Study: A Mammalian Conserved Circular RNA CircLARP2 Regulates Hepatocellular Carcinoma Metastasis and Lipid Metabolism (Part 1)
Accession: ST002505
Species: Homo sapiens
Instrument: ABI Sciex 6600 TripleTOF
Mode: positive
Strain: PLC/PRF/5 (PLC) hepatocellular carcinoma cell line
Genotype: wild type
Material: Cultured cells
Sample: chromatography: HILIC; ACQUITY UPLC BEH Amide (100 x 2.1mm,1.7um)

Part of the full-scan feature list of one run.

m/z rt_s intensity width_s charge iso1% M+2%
100.074 369 4.2e3 3 - - -
367.116 369 4.1e3 3 - - -
109.075 369 3.8e3 4 - - -
397.163 369 3.1e3 13 - - -
293.082 369 2.9e3 3 - - -
345.043 369 2.6e3 5 - - -
301.081 370 1.7e4 5 1 14 -
101.059 370 1.1e4 5 - - -
150.058 370 8.9e3 4 - - -
1078.543 370 8.7e3 3 1 61 -
188.175 370 5.7e3 27 - - -
190.115 370 3.5e3 5 - - -
550.765 370 2.8e3 3 2 60 -
111.053 370 2.7e3 5 - - -
799.424 371 1.1e4 3 1 44 -
156.101 371 6.3e3 3 - - -
821.409 371 5.0e3 5 - - -
1056.558 371 4.4e3 5 1 52 -
384.064 371 2.4e3 3 - - -
407.113 371 7.5e3 4 - - -
821.404 371 6.7e3 3 - - -
542.258 371 3.1e3 3 - - -
261.052 371 2.6e3 5 - - -
362.213 372 1.3e4 3 - - -
678.228 372 6.0e3 5 - - -
198.972 372 4.5e3 8 - - -
226.080 372 4.1e3 14 - - -
921.325 372 3.5e3 3 - - -
403.217 373 3.1e3 7 - - -
981.314 373 2.2e3 5 - - -
199.034 373 2.2e3 5 - - -
279.223 373 7.2e3 3 - - -
240.099 373 5.0e3 4 - - -
277.081 373 3.5e3 4 - - -
258.895 373 3.4e3 5 - - -
260.992 373 3.1e3 3 - - -
522.203 373 3.1e3 5 - - -
537.694 374 1.1e4 6 - - -
417.234 374 8.0e3 5 - - -
573.145 374 7.3e3 4 - - -
